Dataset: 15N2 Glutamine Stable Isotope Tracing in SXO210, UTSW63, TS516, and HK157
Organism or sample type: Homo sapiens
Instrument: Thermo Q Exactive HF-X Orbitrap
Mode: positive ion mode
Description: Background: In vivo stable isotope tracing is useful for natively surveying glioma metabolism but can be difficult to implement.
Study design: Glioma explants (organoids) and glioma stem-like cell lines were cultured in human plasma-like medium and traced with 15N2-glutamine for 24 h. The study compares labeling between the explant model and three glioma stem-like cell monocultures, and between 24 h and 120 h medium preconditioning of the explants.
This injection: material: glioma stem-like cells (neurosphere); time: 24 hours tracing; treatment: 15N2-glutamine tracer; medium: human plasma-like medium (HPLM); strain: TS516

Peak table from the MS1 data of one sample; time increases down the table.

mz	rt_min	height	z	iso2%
210.133	4.73	3.3e5	-	-
298.026	4.73	1.5e5	-	-
103.131	4.73	1.0e5	-	-
248.034	4.73	8.3e4	-	-
278.210	4.73	5.6e4	-	-
455.184	4.73	5.0e4	-	-
254.047	4.73	4.8e4	-	-
251.053	4.73	4.7e4	-	-
474.151	4.73	3.9e4	-	-
503.160	4.73	3.8e4	-	-
166.072	4.73	3.8e4	-	-
383.004	4.73	3.1e4	-	-
223.080	4.73	2.8e4	-	-
267.131	4.75	1.2e5	-	-
245.149	4.75	8.4e4	-	-
222.175	4.75	7.7e4	-	-
208.117	4.75	7.3e4	-	-
496.181	4.75	7.2e4	-	-
283.104	4.75	6.2e4	-	-
264.095	4.75	6.1e4	-	-
281.163	4.75	4.5e4	-	-
290.956	4.75	4.4e4	-	-
528.162	4.75	4.3e4	-	-
285.123	4.75	4.2e4	-	-
329.074	4.75	4.1e4	-	-
349.007	4.75	4.0e4	-	-
268.132	4.75	4.0e4	-	-
95.060	4.77	2.2e5	-	-
311.145	4.77	2.1e5	1	-
262.069	4.77	1.1e5	-	-
316.100	4.77	7.3e4	-	-
543.133	4.77	6.4e4	-	-
232.060	4.77	5.0e4	-	-
360.051	4.77	4.0e4	-	-
505.128	4.77	3.9e4	-	-
322.045	4.77	3.5e4	-	-
313.029	4.79	1.9e5	-	-
297.055	4.79	1.2e5	-	-
253.092	4.79	1.2e5	-	-
312.140	4.79	7.7e4	-	-
298.113	4.79	4.4e4	-	-
398.007	4.79	3.9e4	-	-
376.025	4.79	3.5e4	-	-
76.058	4.79	2.9e4	-	-
527.159	4.81	1.5e5	-	-
292.045	4.81	3.7e4	-	-
90.074	4.81	2.9e4	-	-
137.048	4.83	1.5e5	-	-
152.056	4.83	7.6e4	-	-
165.050	4.83	6.3e4	-	-
329.003	4.83	6.0e4	-	-
290.999	4.83	5.5e4	-	-
252.048	4.83	4.6e4	-	-
158.173	4.83	3.8e4	-	-
320.095	4.83	3.3e4	-	-
294.049	4.83	3.3e4	-	-
784.582	4.83	3.2e4	-	-
707.539	4.83	3.2e4	-	-
246.242	4.83	2.9e4	-	-
114.091	4.85	5.0e5	-	-
176.999	4.85	9.6e4	-	-
102.066	4.85	3.3e4	-	-
306.973	4.85	3.0e4	-	-
137.049	4.87	1.4e5	-	-
411.112	4.87	5.4e4	-	-
203.062	4.87	3.0e4	-	-
137.017	4.89	1.1e5	-	-
137.037	4.89	5.6e4	-	-
137.050	4.89	5.3e4	-	-
336.069	4.89	5.1e4	-	-
202.991	4.89	3.7e4	-	-
130.150	4.89	3.0e4	-	-
213.941	4.89	2.9e4	-	-
138.042	4.90	1.2e5	-	-
181.009	4.90	1.1e5	-	-
212.957	4.90	5.3e4	-	-
205.964	4.90	4.3e4	-	-
160.901	4.92	3.4e5	-	-
100.021	4.92	1.6e5	-	-
196.983	4.92	1.4e5	-	-
218.965	4.92	7.0e4	-	-
160.024	4.92	6.0e4	-	-
234.939	4.92	4.1e4	-	-
156.954	4.92	3.3e4	-	-
130.151	4.92	3.3e4	-	-
102.055	4.92	3.2e4	-	-
146.117	4.94	1.8e5	-	-
205.047	4.94	9.4e4	-	-
200.054	4.94	6.6e4	-	-
295.065	4.94	5.2e4	-	-
195.098	4.94	5.1e4	-	-
208.133	4.94	5.0e4	-	-
175.998	4.94	4.4e4	-	-
465.142	4.94	4.3e4	-	-
213.159	4.94	3.2e4	-	-
213.098	4.96	1.3e5	-	-
264.195	4.96	8.4e4	-	-
187.126	4.96	4.7e4	-	-
189.990	4.96	4.4e4	-	-
208.934	4.96	4.3e4	-	-
